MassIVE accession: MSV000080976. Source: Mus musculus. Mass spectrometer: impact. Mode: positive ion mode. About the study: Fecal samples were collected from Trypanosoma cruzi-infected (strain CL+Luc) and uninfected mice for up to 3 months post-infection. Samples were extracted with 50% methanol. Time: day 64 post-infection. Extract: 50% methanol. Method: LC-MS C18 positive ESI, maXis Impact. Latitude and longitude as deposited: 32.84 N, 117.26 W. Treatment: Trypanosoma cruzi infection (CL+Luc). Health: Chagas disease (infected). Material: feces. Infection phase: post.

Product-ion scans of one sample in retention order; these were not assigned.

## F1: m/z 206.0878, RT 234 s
<mz>107.053 108.057 118.069 128.054 132.049 146.065 147.067 156.979 162.057</mz>
<intensity>15.2 4.4 6.1 47.7 21.6 100.0 7.3 4.2 6.7</intensity>

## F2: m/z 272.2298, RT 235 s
<mz>81.075 222.187 254.214 255.219</mz>
<intensity>6.0 21.4 100.0 11.4</intensity>

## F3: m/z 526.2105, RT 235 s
<mz>86.101 120.085 156.081 170.085 180.106 200.094 218.106 219.110 220.118 228.092 245.116 265.159 283.165 313.176 331.189 352.077 524.189</mz>
<intensity>5.7 6.0 4.5 5.8 5.3 9.1 100.0 8.1 4.2 9.8 8.9 5.6 5.0 10.5 28.5 4.1 4.9</intensity>

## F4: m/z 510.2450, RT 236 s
<mz>110.073 120.085 148.008 156.104 157.992 174.024 180.105 184.077 186.079 188.038 202.110 215.129 231.067 260.059 261.062 273.170 286.072 313.198 318.099 328.121 331.211 332.218 357.226 358.230 376.143 377.144 434.184 435.183</mz>
<intensity>9.2 11.1 6.7 6.5 25.0 9.4 19.7 7.9 8.8 23.7 7.3 42.0 9.0 42.5 6.8 64.7 15.5 7.2 18.5 14.9 42.0 8.5 100.0 20.0 23.1 8.4 28.3 7.4</intensity>

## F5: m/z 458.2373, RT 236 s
<mz>86.103 107.055 110.076 116.075 120.084 136.043 137.044 137.065 156.086 173.132 180.102 187.153 192.102 199.182 265.126 285.139 293.096 301.144 303.137 304.140 309.090 414.127 432.138 439.196 455.262 456.225 456.258 456.298</mz>
<intensity>11.2 4.9 6.6 10.9 13.5 100.0 9.1 7.4 5.6 5.9 7.6 8.2 6.2 5.0 5.2 5.7 6.8 5.3 34.1 11.2 9.2 6.5 7.4 6.2 10.9 6.7 9.7 5.9</intensity>

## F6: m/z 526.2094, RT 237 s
<mz>86.102 117.060 120.084 130.069 152.075 156.077 166.090 170.085 171.086 180.105 187.149 190.111 200.094 202.113 218.105 219.111 220.122 228.089 245.116 265.158 279.173 283.170 285.186 313.179 331.187 332.190 352.076 476.242</mz>
<intensity>9.0 7.0 4.2 4.6 4.3 5.4 5.8 16.4 4.1 9.1 4.8 4.1 11.0 5.1 100.0 10.3 9.6 9.3 7.8 12.4 4.7 13.1 6.1 15.3 28.5 6.0 7.8 4.6</intensity>

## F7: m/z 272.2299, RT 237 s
<mz>81.077 95.090 105.074 107.090 133.105 143.088 171.121 222.188 223.191 254.215 255.215</mz>
<intensity>4.5 4.4 6.7 4.3 4.0 4.0 4.3 25.6 4.1 100.0 9.7</intensity>

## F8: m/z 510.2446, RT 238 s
<mz>116.074 120.084 156.081 157.992 180.107 182.086 184.078 187.150 188.039 202.113 206.121 215.128 223.132 251.149 255.175 260.058 273.170 274.167 313.195 318.098 331.212 357.188 357.227 358.229 376.138 434.182 491.253 508.260</mz>
<intensity>11.9 16.5 15.6 9.8 16.0 9.8 9.2 8.7 22.5 7.7 7.9 23.9 8.2 9.1 8.1 33.0 46.4 10.5 15.8 17.1 23.3 9.0 100.0 15.0 24.1 23.2 7.9 10.8</intensity>

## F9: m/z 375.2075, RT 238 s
<mz>303.180 304.184</mz>
<intensity>100.0 15.2</intensity>

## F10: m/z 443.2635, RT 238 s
<mz>107.054 130.127 206.121 207.124 277.196 278.178 279.183 295.204 296.206</mz>
<intensity>13.8 22.5 100.0 13.9 9.6 21.2 4.6 36.5 7.9</intensity>

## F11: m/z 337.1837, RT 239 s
<mz>124.079 136.080 164.075 165.077 181.102 182.085</mz>
<intensity>8.2 31.5 100.0 7.3 5.4 18.4</intensity>

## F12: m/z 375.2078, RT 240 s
<mz>303.180 304.183</mz>
<intensity>100.0 13.5</intensity>

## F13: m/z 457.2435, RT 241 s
<mz>70.071 84.084 107.053 116.076 120.083 126.096 130.089 134.063 136.041 143.122 144.106 145.105 149.063 180.105 206.121 207.124 221.085 229.157 291.174 292.156 293.159 303.137 309.182 310.187 454.253 455.221 455.266 457.243</mz>
<intensity>5.7 4.4 15.1 8.8 8.8 34.4 7.2 6.4 10.0 15.5 21.6 5.0 4.6 6.2 100.0 16.8 4.3 5.1 9.9 15.7 6.2 10.2 50.2 7.3 5.9 7.0 5.9 10.2</intensity>

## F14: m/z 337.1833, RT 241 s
<mz>107.054 109.068 120.084 121.104 122.063 123.087 124.080 126.095 133.107 136.079 137.064 137.084 138.096 157.109 159.122 164.074 165.077 181.102 182.085 207.107 323.160</mz>
<intensity>9.1 4.9 5.1 5.3 4.1 4.1 13.6 4.0 5.2 40.3 4.2 4.6 7.6 4.4 4.2 100.0 10.6 7.8 26.0 4.5 4.5</intensity>

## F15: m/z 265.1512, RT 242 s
<mz>79.060 91.059 93.074 95.090 97.034 105.074 107.090 111.049 117.075 119.090 123.085 133.068 133.105 141.094 145.105 147.086 149.100 151.079 159.122 162.042 165.094 167.110 173.138 185.137 201.129 219.142 247.137 249.151</mz>
<intensity>7.5 11.3 11.7 12.2 12.7 18.3 9.3 8.0 20.9 10.8 21.3 15.3 7.9 12.7 13.9 11.5 9.7 9.8 15.3 8.0 12.7 100.0 9.0 8.4 15.0 12.7 9.0 9.1</intensity>

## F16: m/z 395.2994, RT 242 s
<mz>72.087 86.102 119.090 120.084 121.106 131.088 133.106 142.126 147.084 147.120 175.078 180.106 187.116 187.148 188.150 189.095 215.111 225.170 243.177 253.162 271.171 342.246 343.246 359.273 360.255 377.282 378.287 393.227</mz>
<intensity>15.6 19.7 13.3 44.2 14.2 10.5 11.5 14.8 20.1 12.4 26.7 23.1 14.6 54.2 12.5 11.8 14.5 11.7 15.1 10.8 23.8 39.3 14.1 39.8 27.3 100.0 12.0 21.6</intensity>

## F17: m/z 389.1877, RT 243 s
<mz>86.102 105.074 120.085 121.087 169.088 178.123 180.105 205.135 206.136 233.168 259.156 305.114 317.160 318.161 321.106 323.117 323.233 331.175 339.114 344.117</mz>
<intensity>17.5 4.7 55.4 4.3 4.9 11.7 6.7 63.6 4.4 14.9 5.6 4.4 100.0 21.9 4.5 5.8 4.2 5.8 4.4 4.8</intensity>

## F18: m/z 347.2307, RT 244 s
<mz>105.074 107.090 119.089 131.089 133.105 143.090 145.105 147.121 151.079 157.105 159.121 161.136 171.120 173.136 183.120 185.100 185.135 203.109 205.126 217.125 251.182 253.198 254.205 265.199 273.170 311.202 329.214 345.191</mz>
<intensity>33.8 29.5 27.8 38.4 30.2 34.9 77.9 54.0 22.1 70.0 100.0 48.7 47.0 34.0 22.9 20.9 20.9 45.3 24.3 38.1 21.3 52.6 22.6 24.4 94.1 72.8 79.2 86.9</intensity>

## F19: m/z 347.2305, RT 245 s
<mz>145.105 147.121 157.105 159.121 161.136 228.051 273.169 274.172 311.203 329.212 345.190</mz>
<intensity>7.8 4.6 5.1 10.9 5.4 8.8 100.0 10.4 5.1 6.7 81.5</intensity>

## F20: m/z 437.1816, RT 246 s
<mz>72.087 180.105 181.051 206.121 263.084 309.086 316.062 348.091 349.071 366.099 378.099 379.101 420.144 421.151 435.196 435.230 437.175</mz>
<intensity>4.1 4.8 4.7 8.1 10.2 5.4 4.1 6.7 11.3 8.8 100.0 31.4 41.7 11.6 7.5 5.7 10.2</intensity>

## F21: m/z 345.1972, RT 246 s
<mz>273.170 274.174</mz>
<intensity>100.0 10.7</intensity>

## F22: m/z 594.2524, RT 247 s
<mz>126.027 208.067 209.135 227.146 235.151 253.162 317.229 335.239 336.244 352.164 353.249 354.252 378.176 460.253 461.257 478.264 479.267 480.268 496.275</mz>
<intensity>17.7 23.0 4.1 15.7 4.2 9.9 11.9 75.5 21.7 5.3 21.4 5.3 4.6 63.8 21.1 100.0 30.4 8.6 4.6</intensity>

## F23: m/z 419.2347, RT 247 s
<mz>347.206 348.209</mz>
<intensity>100.0 16.3</intensity>

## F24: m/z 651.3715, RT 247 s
<mz>86.102 116.074 229.158 246.117 261.161 264.126 282.136 311.177 339.172 341.188 359.199 360.200 369.182 377.210 387.193 388.196 395.220 405.205 423.215 452.258 482.267 500.279 518.285 520.233 534.221 535.226 536.296 552.229</mz>
<intensity>20.4 25.2 38.4 15.8 19.5 65.9 92.5 39.8 29.3 55.4 100.0 21.2 39.2 33.0 70.8 21.8 43.6 31.6 29.1 23.3 22.1 37.6 19.4 18.8 82.5 28.0 19.2 17.6</intensity>

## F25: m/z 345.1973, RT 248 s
<mz>273.170 274.173</mz>
<intensity>100.0 10.2</intensity>

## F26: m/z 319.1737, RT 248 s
<mz>106.069 124.079 134.064 135.072 136.079 148.080 149.085 166.090 167.093 176.074 194.085 195.087 259.148</mz>
<intensity>6.2 6.1 20.7 7.6 5.9 100.0 11.7 62.1 5.2 16.0 67.6 4.8 5.2</intensity>

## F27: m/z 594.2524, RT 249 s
<mz>126.026 199.151 208.067 209.135 225.166 227.146 229.161 235.150 253.161 254.166 317.228 319.245 335.239 336.243 337.254 338.259 352.161 353.250 354.254 378.175 460.252 461.257 462.267 463.271 478.263 479.266 480.273</mz>
<intensity>26.4 5.6 27.7 7.1 5.3 22.8 6.7 4.1 9.8 4.2 13.6 6.3 80.6 23.3 29.7 5.3 8.3 19.9 5.4 4.2 60.4 18.8 64.2 13.7 100.0 28.5 13.6</intensity>

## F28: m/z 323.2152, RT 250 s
<mz>59.058 81.075 85.068 93.077 95.090 103.060 103.080 105.074 109.105 111.051 117.093 119.090 121.103 131.074 133.104 134.069 135.084 148.080 149.085 149.137 157.106 159.120 160.078 167.092 180.106 192.068 196.093 209.132</mz>
<intensity>7.8 5.6 14.2 6.1 5.6 7.1 25.7 8.5 7.4 6.5 6.8 9.0 6.1 100.0 14.6 6.3 7.1 9.4 16.9 6.9 6.2 7.9 13.3 5.8 6.7 6.6 5.8 6.9</intensity>

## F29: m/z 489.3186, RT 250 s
<mz>86.101 116.075 120.085 121.088 229.157 233.168 234.171 261.163 262.165</mz>
<intensity>32.1 22.6 44.2 5.3 16.3 100.0 18.4 45.9 8.2</intensity>

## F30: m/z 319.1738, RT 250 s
<mz>81.074 91.058 95.090 105.073 106.070 107.054 119.090 124.080 131.077 132.086 133.069 133.105 134.065 135.072 136.080 138.095 148.080 149.087 150.095 159.123 161.138 166.090 167.095 176.073 178.093 194.085 195.085 259.145</mz>
<intensity>5.8 7.5 6.7 8.0 5.7 4.5 6.5 7.7 8.3 7.2 4.8 7.7 31.3 8.0 7.9 7.3 100.0 14.8 5.4 7.6 4.9 87.7 6.7 15.0 4.7 61.9 8.5 7.8</intensity>

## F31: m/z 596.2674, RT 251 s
<mz>126.026 159.121 199.151 208.067 209.136 213.167 227.146 227.181 319.245 335.239 337.255 338.258 462.269 463.272 464.269 478.264 480.280</mz>
<intensity>15.0 4.1 5.6 11.3 4.7 4.5 11.5 4.7 14.1 4.1 43.5 13.4 100.0 30.3 7.1 5.1 9.0</intensity>

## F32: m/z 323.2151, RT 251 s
<mz>59.054 73.035 81.076 83.092 85.070 91.061 95.090 103.080 105.075 107.088 119.091 121.106 131.074 145.106 147.119 157.106 163.116 166.084 171.121 180.105 216.108 230.122 258.117 305.186</mz>
<intensity>6.3 6.2 5.6 7.2 12.0 10.3 7.1 42.4 6.9 8.8 10.4 5.4 100.0 8.6 11.8 7.2 5.3 6.8 5.6 5.6 7.0 6.5 9.7 5.4</intensity>

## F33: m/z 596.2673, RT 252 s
<mz>126.026 199.152 208.067 209.135 213.167 227.146 227.183 319.244 337.255 338.258 462.269 463.272 464.270 480.279</mz>
<intensity>14.1 4.9 11.6 5.8 5.8 11.7 4.6 14.3 46.5 13.8 100.0 31.7 7.2 8.1</intensity>

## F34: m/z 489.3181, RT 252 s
<mz>86.101 116.075 120.085 121.089 182.086 229.158 233.168 234.171 261.161 262.166 345.146 349.143</mz>
<intensity>29.2 23.1 50.0 7.8 5.1 16.0 100.0 19.5 44.9 10.6 7.4 6.4</intensity>

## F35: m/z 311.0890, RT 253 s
<mz>92.054 108.049 154.065 155.072 156.015 156.081 157.083 173.062 218.026 245.106</mz>
<intensity>20.8 36.8 11.0 7.9 39.9 100.0 5.6 8.5 7.7 11.5</intensity>

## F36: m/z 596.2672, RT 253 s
<mz>126.026 199.151 208.067 209.135 213.167 227.146 227.183 319.244 320.247 337.255 338.257 462.268 463.272 464.269 480.279</mz>
<intensity>14.2 4.2 11.3 5.3 5.3 11.9 5.0 13.4 4.0 45.9 13.5 100.0 32.9 7.5 7.2</intensity>

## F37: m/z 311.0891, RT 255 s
<mz>92.054 108.049 154.065 155.072 156.015 156.081 157.083 173.062 218.026 230.083 245.106</mz>
<intensity>23.2 38.1 12.1 8.5 37.2 100.0 6.0 7.4 6.2 5.2 8.9</intensity>

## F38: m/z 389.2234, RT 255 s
<mz>317.195 318.200</mz>
<intensity>100.0 12.5</intensity>

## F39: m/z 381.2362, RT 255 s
<mz>91.059 105.074 119.090 137.063 145.104 147.048 147.120 148.124 157.104 165.131 175.115 176.119 177.128 193.125 194.128 228.051 245.121 327.195 345.207 346.213 363.219 364.217</mz>
<intensity>6.7 19.7 11.6 5.1 5.2 15.7 64.3 9.5 6.0 4.6 100.0 9.1 5.1 82.3 11.4 4.2 4.7 4.5 26.5 6.7 27.0 5.4</intensity>

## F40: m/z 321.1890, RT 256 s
<mz>81.076 83.090 108.085 122.100 126.094 131.091 134.065 134.100 135.071 136.080 145.106 148.080 149.093 150.095 151.097 166.090 168.105 169.110 176.075 178.091 194.085 196.100 233.166 275.180</mz>
<intensity>4.5 18.0 83.3 6.0 23.5 4.1 7.0 5.4 4.3 74.4 4.0 33.0 4.6 100.0 8.9 18.3 59.2 4.3 6.5 43.9 25.9 30.4 7.2 7.4</intensity>

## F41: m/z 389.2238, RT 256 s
<mz>317.196 318.198</mz>
<intensity>100.0 13.5</intensity>

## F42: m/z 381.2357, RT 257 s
<mz>95.090 105.074 107.090 119.091 145.107 147.048 147.085 147.121 148.123 151.080 157.107 159.120 165.131 175.115 176.117 177.134 193.125 194.129 228.053 235.147 245.121 271.141 299.211 301.155 345.210 346.213 363.218 364.218</mz>
<intensity>7.3 11.2 7.4 15.9 4.6 28.6 4.9 81.0 10.9 11.1 5.8 5.4 10.9 92.4 13.6 4.6 100.0 10.7 6.3 5.9 4.8 4.8 6.0 15.9 35.7 7.3 28.7 5.4</intensity>

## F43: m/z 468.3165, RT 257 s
<mz>110.076 111.077 126.097 156.081 157.082 166.089 180.105 187.149 188.150 208.101 285.163 344.175 345.183 346.191 422.304 466.294</mz>
<intensity>53.9 4.4 5.3 100.0 10.2 6.3 12.0 7.7 4.2 5.9 6.0 18.9 45.0 10.4 5.5 9.0</intensity>

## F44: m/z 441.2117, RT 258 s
<mz>117.038 145.033 149.064 177.058 178.062 265.157</mz>
<intensity>5.0 35.6 4.6 100.0 11.2 8.7</intensity>

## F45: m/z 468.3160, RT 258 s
<mz>110.076 147.122 156.081 157.083 166.091 180.106 187.147 188.152 297.123 344.175 345.183 422.307 466.289 468.310</mz>
<intensity>47.7 4.4 100.0 5.5 8.5 10.3 9.9 5.7 4.8 15.5 23.5 9.8 10.6 46.0</intensity>

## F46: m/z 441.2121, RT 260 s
<mz>145.033 177.059 178.061 265.160</mz>
<intensity>32.4 100.0 14.7 5.4</intensity>

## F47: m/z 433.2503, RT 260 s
<mz>361.222 362.227</mz>
<intensity>100.0 16.3</intensity>

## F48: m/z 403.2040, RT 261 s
<mz>273.136 273.169 331.175 332.179 345.191 357.165</mz>
<intensity>4.3 9.6 100.0 16.1 8.9 4.0</intensity>

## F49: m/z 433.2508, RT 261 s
<mz>247.089 361.222 362.225</mz>
<intensity>4.4 100.0 19.2</intensity>

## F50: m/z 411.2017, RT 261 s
<mz>117.038 131.074 145.033 147.048 149.063 177.058 178.062 235.148 265.157 395.243 409.224</mz>
<intensity>7.7 6.0 33.6 44.7 5.0 100.0 11.0 8.4 4.2 4.1 5.8</intensity>

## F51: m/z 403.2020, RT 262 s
<mz>273.169 331.174 332.179 345.191 357.165 403.197</mz>
<intensity>9.8 100.0 18.8 12.7 4.1 82.7</intensity>
